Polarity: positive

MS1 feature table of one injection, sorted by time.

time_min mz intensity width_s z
7.41 100.506 2.6e1 9 -
7.41 154.982 1.4e1 3 -
7.42 159.967 1.3e1 6 -
7.42 145.925 1.9e1 3 -
7.44 111.983 2.2e1 5 -
7.44 130.007 7.9e0 7 -
7.45 303.879 1.4e1 4 -
7.45 165.979 8.1e0 3 -
7.46 432.101 1.1e1 4 -
7.46 126.954 9.4e0 5 -
7.47 141.957 4.4e1 17 -
7.48 159.961 1.6e1 4 -
7.49 169.979 2.8e1 9 -
7.49 176.970 8.1e0 4 -
7.51 112.951 1.8e1 4 -
7.52 323.080 2.9e1 6 -
7.53 130.965 6.6e1 20 -
7.53 241.881 1.4e1 3 -
7.53 139.024 8.1e0 5 -
7.54 147.113 2.9e1 4 -
7.54 283.056 1.4e1 4 -
7.56 165.123 3.3e1 5 -
7.56 143.948 9.5e0 4 -
7.56 211.132 9.1e0 4 -
7.56 324.098 8.1e0 3 -
7.57 612.289 1.3e1 7 -
7.57 117.956 9.1e0 3 -
7.58 115.960 1.6e1 8 -
7.59 266.055 5.5e1 3 -
7.60 149.132 4.9e1 6 -
7.61 149.128 4.8e1 5 -
7.61 213.145 2.0e1 6 -
7.61 112.957 1.5e1 3 -
7.61 147.113 8.1e0 6 -
7.62 715.395 6.0e1 6 -
7.62 385.163 5.4e1 5 1
7.62 267.069 3.5e1 6 -
7.62 717.404 3.0e1 4 -
7.62 213.151 2.6e1 3 -
7.62 154.985 1.6e1 4 -
7.62 133.102 1.5e1 5 -
7.62 323.076 1.1e1 5 -
7.62 258.889 9.1e0 4 -
7.63 307.083 6.3e1 7 1
7.63 159.114 2.3e1 5 -
7.63 100.509 1.7e1 7 -
7.63 143.958 1.4e1 4 -
7.63 167.139 1.1e1 5 -
7.64 110.017 2.3e1 2 -
7.64 159.962 1.1e1 8 -
7.66 171.149 1.1e1 3 -
7.67 140.987 9.7e0 5 -
7.69 121.098 1.0e1 11 -
7.69 130.004 1.0e1 3 -
7.69 258.880 8.1e0 5 -
7.70 162.132 2.0e1 5 -
7.70 105.072 1.0e1 3 -
7.71 279.089 6.6e1 6 -
7.71 268.073 1.9e1 6 -
7.72 269.079 6.5e1 6 -
7.72 154.992 1.3e1 3 -
7.73 482.222 5.7e1 5 -
7.73 271.081 4.0e1 5 -
7.73 119.081 1.4e1 5 -
7.73 157.994 1.3e1 6 -
7.76 113.963 6.7e1 48 -
7.77 112.958 1.7e1 9 -
7.77 171.997 1.4e1 4 -
7.78 139.986 1.9e1 7 -
7.79 115.964 2.5e1 3 -
7.79 130.011 9.1e0 6 -
7.80 126.954 1.2e1 5 -
7.80 115.961 1.8e1 10 -
7.81 186.955 5.7e1 15 -
7.81 140.954 8.4e0 3 -
7.83 141.959 4.2e1 5 1
7.83 111.515 1.4e1 7 -
7.86 241.878 1.9e1 7 -
7.86 143.962 1.5e1 6 -
7.87 114.968 1.4e1 7 -
7.88 111.981 2.6e1 12 -
7.88 169.978 2.1e1 10 -
7.88 139.980 1.9e1 5 -
7.89 139.984 1.8e1 4 -
7.90 112.955 1.6e1 4 -
7.90 111.519 1.2e1 4 -
7.91 128.949 6.2e1 12 -
7.92 171.989 1.3e1 9 -
7.92 258.881 1.1e1 5 -
7.93 241.881 1.6e1 7 -
7.94 100.507 2.4e1 17 -
7.94 114.971 1.5e1 7 -
7.94 140.992 1.1e1 3 -
7.94 165.985 9.1e0 6 -
7.95 157.083 8.1e0 9 -
7.96 145.927 2.0e1 4 -
7.97 143.955 1.8e1 6 -
7.97 258.883 1.6e1 3 -
7.97 142.967 1.1e1 8 -
8.00 242.886 1.0e1 6 -
8.01 111.979 2.3e1 10 -
8.01 112.955 2.0e1 15 -
8.02 128.953 6.6e1 7 -
8.03 140.990 1.3e1 5 -
8.04 113.014 9.0e0 5 -
8.04 187.952 8.1e0 4 -
8.04 102.012 7.8e0 7 -
8.05 186.955 6.3e1 11 -
8.05 112.014 4.4e1 88 -
8.06 128.949 6.8e1 22 -
8.06 169.974 2.1e1 6 -
8.06 117.934 1.3e1 5 -
8.07 139.987 1.5e1 6 -
8.07 126.956 1.0e1 5 -
8.08 157.999 1.8e1 24 -
8.09 115.964 2.4e1 13 -
8.10 100.508 2.1e1 11 -
8.10 184.979 1.5e1 4 -
8.10 303.875 1.2e1 3 -
8.11 117.958 9.3e0 5 -
8.13 156.971 1.3e1 6 -
8.13 141.956 4.5e1 9 -
8.16 139.983 1.9e1 5 -
8.17 153.973 9.1e0 3 -
8.19 171.992 1.4e1 15 -
8.19 110.016 3.0e1 36 -
8.20 113.012 1.2e1 7 -
8.21 139.987 2.2e1 3 -
8.21 236.935 1.0e1 4 -
8.21 184.989 9.1e0 5 -
8.22 186.955 5.8e1 9 -
8.22 145.929 1.4e1 3 -
8.24 165.978 8.1e0 4 -
8.25 111.983 2.9e1 11 -
8.25 115.969 1.9e1 5 -
8.26 143.956 1.3e1 3 -
8.28 169.981 1.9e1 6 -
8.29 241.878 2.5e1 11 -
8.29 158.002 1.6e1 7 -
8.29 112.517 9.1e0 4 -
8.30 111.517 1.3e1 7 -
8.30 111.981 2.5e1 7 -
8.31 149.948 1.4e1 3 -
8.31 114.970 1.1e1 5 -
8.31 157.083 1.1e1 3 -
8.34 110.017 2.7e1 12 -
8.35 171.987 1.3e1 8 -
8.36 171.993 1.5e1 4 -
8.38 156.967 1.3e1 4 -
8.39 112.513 9.1e0 4 -
8.41 145.932 2.0e1 7 -
8.41 112.960 1.9e1 6 -
8.41 258.885 1.6e1 3 -
8.44 139.985 2.3e1 5 -
8.44 154.988 2.0e1 5 -
8.44 111.516 1.8e1 4 -
8.48 115.963 2.8e1 14 -
8.49 169.977 2.0e1 6 -
8.50 128.950 6.2e1 13 -
8.50 186.957 5.6e1 17 -
8.50 112.016 3.9e1 6 -
8.52 112.955 1.7e1 4 -
8.52 112.514 1.1e1 6 -
8.52 140.988 1.5e1 7 -
8.52 303.880 1.5e1 7 -
8.52 184.990 1.3e1 4 -
8.53 111.982 3.0e1 17 -
8.53 110.013 2.8e1 3 -
8.54 265.105 3.2e1 5 -
8.54 111.520 1.3e1 4 -
8.56 140.993 9.1e0 5 -
8.58 117.961 1.1e1 5 -
8.60 130.966 5.9e1 9 -
8.60 141.960 5.3e1 13 -
8.61 139.985 2.4e1 16 -
8.61 158.009 1.4e1 6 -
8.62 241.886 2.1e1 4 -
8.63 111.515 1.6e1 2 -
8.63 184.979 1.5e1 4 -
8.63 114.969 1.2e1 7 -
8.63 140.998 1.1e1 4 -
8.63 110.017 2.8e1 21 -
8.65 171.995 1.8e1 5 -
8.68 100.010 1.1e1 4 -
8.68 100.506 2.3e1 35 -
8.69 265.100 3.6e1 5 -
8.73 143.957 1.6e1 6 -
8.73 112.515 1.4e1 8 -
8.76 156.967 1.1e1 3 -
8.76 157.081 1.0e1 4 -
8.77 241.885 2.0e1 5 -
8.77 115.965 1.8e1 5 -
8.78 126.950 1.0e1 5 -
8.80 143.060 1.0e1 4 -
8.81 154.984 1.4e1 3 -
8.83 186.954 5.7e1 13 -
8.84 159.962 1.7e1 8 -
8.84 258.883 1.6e1 4 -
8.85 112.518 8.9e0 6 -
8.85 112.957 1.9e1 10 -
8.85 143.953 1.8e1 9 -
8.85 154.991 1.6e1 3 -
8.86 141.959 4.6e1 17 -
8.88 186.958 6.6e1 7 -
8.88 241.877 1.9e1 3 -
8.89 130.966 5.9e1 15 -
8.89 114.964 1.5e1 2 -
8.90 126.961 9.1e0 4 -
8.90 115.960 1.5e1 5 -
8.90 112.514 1.0e1 7 -
8.93 110.018 3.3e1 13 -
8.94 169.976 2.0e1 14 -
8.95 111.519 1.6e1 16 -
8.95 102.017 9.1e0 5 -
8.96 130.002 9.1e0 3 -
8.96 139.986 2.6e1 24 -
8.96 112.959 2.2e1 10 -
8.97 241.881 2.0e1 6 -
8.97 100.012 8.1e0 8 -
8.98 171.990 1.5e1 6 -
9.01 182.974 1.3e1 4 -
9.01 115.965 2.2e1 4 -
9.01 159.960 1.9e1 5 -
9.03 186.956 5.6e1 3 -
9.04 100.506 2.5e1 13 -
9.05 141.958 5.1e1 16 -
9.06 143.960 1.8e1 11 -
9.06 113.014 1.0e1 6 -
9.08 111.984 2.5e1 11 -
9.08 158.002 1.2e1 3 -
9.09 130.964 5.5e1 7 -
9.09 258.888 1.5e1 4 -
9.10 115.962 2.2e1 10 -
9.11 425.132 3.9e1 7 -
9.11 112.953 1.7e1 6 -
9.11 265.102 1.1e1 3 -
9.11 149.016 8.1e0 4 -
9.12 486.090 6.1e1 4 -
9.12 487.095 4.1e1 3 -
9.12 369.161 3.3e1 6 -
9.12 489.237 1.6e1 4 -
9.12 474.237 1.3e1 6 -
9.12 119.046 1.3e1 4 -
9.12 129.053 8.1e0 4 -
9.13 159.965 1.4e1 5 -
9.13 106.066 1.4e1 5 -
9.13 491.095 9.1e0 4 -
9.14 110.016 2.8e1 13 -
9.14 127.038 1.1e1 6 -
9.14 119.043 8.1e0 3 -
9.15 419.219 6.8e1 4 -
9.15 182.975 1.5e1 5 -
9.15 113.013 1.3e1 5 -
9.17 169.972 1.9e1 6 -
9.17 112.957 1.6e1 6 -
9.17 153.983 1.1e1 7 -
9.17 434.248 1.1e1 4 -
9.18 169.977 2.2e1 7 -
9.19 171.992 1.4e1 14 -
9.20 241.886 1.9e1 6 -
9.21 111.516 1.9e1 11 -
9.21 411.176 1.2e1 5 -
9.22 165.986 1.2e1 4 -
9.23 114.973 1.3e1 2 -
9.25 130.966 5.4e1 7 -
9.25 115.965 2.1e1 9 -
9.25 154.986 1.6e1 4 -
9.25 111.521 1.5e1 4 -
9.26 149.948 1.1e1 3 -
9.26 142.982 1.0e1 3 -
9.28 128.950 6.6e1 85 -
9.28 100.508 2.6e1 9 -
9.28 112.518 1.1e1 6 -
9.28 149.955 9.1e0 5 -
9.30 186.955 6.0e1 35 -
9.31 140.995 1.5e1 5 -
9.31 114.974 1.1e1 2 -
9.33 159.961 1.3e1 3 -
9.34 113.016 1.2e1 5 -
9.34 147.963 8.0e0 7 -
9.36 130.964 5.7e1 7 -
9.37 145.931 2.2e1 5 -
9.37 165.982 1.1e1 8 -
9.37 418.221 9.1e0 6 -
9.38 141.957 4.9e1 5 -
9.38 111.982 2.7e1 13 -
9.38 154.986 2.0e1 7 -
9.39 111.520 1.8e1 9 -
9.40 110.016 3.4e1 41 -
9.41 139.988 2.6e1 14 -
9.42 153.983 8.1e0 6 -
9.43 115.965 2.3e1 6 -
9.43 143.065 8.1e0 3 -
9.43 100.012 8.1e0 4 -
9.45 143.957 2.6e1 4 -
9.45 140.991 1.4e1 7 -
9.47 124.957 8.0e0 3 -
9.49 236.939 1.1e1 5 -
9.49 139.019 8.1e0 4 -
9.50 141.959 5.2e1 8 -
9.50 130.963 4.8e1 4 -
9.50 157.996 1.3e1 8 -
9.50 157.084 9.1e0 5 -
9.51 171.992 1.5e1 3 -
9.51 112.957 1.5e1 7 -
9.52 142.963 1.0e1 4 -
9.53 100.509 2.5e1 5 -
9.53 140.997 1.2e1 6 -
9.54 115.963 2.0e1 2 -
9.55 130.006 1.0e1 11 -
9.56 241.884 2.0e1 5 -
9.56 145.926 1.5e1 8 -
9.56 112.516 1.3e1 7 -
9.59 184.978 2.0e1 3 -
9.59 111.977 2.0e1 4 -
9.59 142.960 1.1e1 6 -
9.60 139.985 2.3e1 5 -
9.60 117.958 1.1e1 6 -
9.61 158.004 1.2e1 4 -
9.64 100.507 2.6e1 24 -
9.64 154.980 1.8e1 10 -
9.65 156.970 1.5e1 4 -
9.65 140.992 1.1e1 8 -
9.65 114.971 1.1e1 5 -
9.65 102.009 7.8e0 5 -
9.66 117.937 1.0e1 4 -
9.67 115.967 1.8e1 4 -
9.67 258.880 1.3e1 8 -
9.67 243.885 1.2e1 6 -
9.67 157.087 1.1e1 4 -
9.68 140.987 1.1e1 5 -
9.68 100.009 9.1e0 13 -
9.68 199.991 8.1e0 5 -
9.69 115.961 2.3e1 3 -
9.70 145.926 1.7e1 4 -
9.71 111.981 3.1e1 10 -
9.71 140.961 9.4e0 6 -
9.72 172.984 1.1e1 9 -
9.72 111.517 1.9e1 20 -
9.72 171.991 1.3e1 5 -
9.72 113.013 1.1e1 5 -
9.72 124.958 1.0e1 2 -
9.72 127.964 8.1e0 4 -
9.73 186.956 5.3e1 14 -
9.73 156.968 9.1e0 3 -
9.74 157.083 1.2e1 4 -
9.77 157.999 1.6e1 3 -
9.77 130.002 8.1e0 5 -
9.78 143.956 2.1e1 7 -
9.78 137.969 8.1e0 5 -
9.78 100.504 2.7e1 9 -
9.79 114.972 1.0e1 3 -
9.81 126.957 1.1e1 3 -
9.81 243.888 8.1e0 5 -
9.83 112.516 1.2e1 13 -
9.83 145.925 1.6e1 4 -
9.84 138.969 8.1e0 3 -
9.86 184.978 2.0e1 8 -
9.86 113.012 8.1e0 4 -
9.87 183.076 4.4e1 6 -
9.87 139.985 3.2e1 14 -
9.87 100.010 8.1e0 3 -
9.88 130.965 5.3e1 37 -
9.88 114.976 7.7e0 6 -
9.89 141.963 4.9e1 4 -
9.89 112.956 1.9e1 8 -
9.89 165.981 9.1e0 3 -
9.90 101.067 1.1e1 6 -
9.91 100.507 3.0e1 14 -
9.91 111.519 1.8e1 6 -
9.93 171.992 1.7e1 4 -
9.94 111.984 2.3e1 10 -
9.94 156.965 1.5e1 3 -
9.95 114.971 1.1e1 5 -
9.95 149.949 8.8e0 5 -
9.97 186.956 6.2e1 24 -
9.97 154.989 1.9e1 10 -
9.98 112.964 1.1e1 4 -
9.98 145.959 9.1e0 5 -
10.00 115.966 2.1e1 5 -
10.02 140.992 1.4e1 6 -
10.04 130.005 1.3e1 4 -
10.04 101.071 1.0e1 4 -
10.07 140.999 1.4e1 3 -
10.07 114.970 1.2e1 5 -
10.07 113.012 8.1e0 5 -
10.09 415.203 6.2e1 7 -
10.09 141.956 4.4e1 13 -
10.09 460.258 4.2e1 4 -
10.10 447.258 1.5e1 7 -
10.11 437.185 3.2e1 5 -
10.11 182.957 9.5e0 4 -
10.12 128.950 5.4e1 30 -
10.12 130.966 4.8e1 20 -
10.12 115.963 3.1e1 5 -
10.12 158.000 1.8e1 4 -
10.14 140.954 1.1e1 6 -
10.16 143.956 2.2e1 11 -
10.16 171.987 1.0e1 5 -
10.17 117.959 9.1e0 8 -
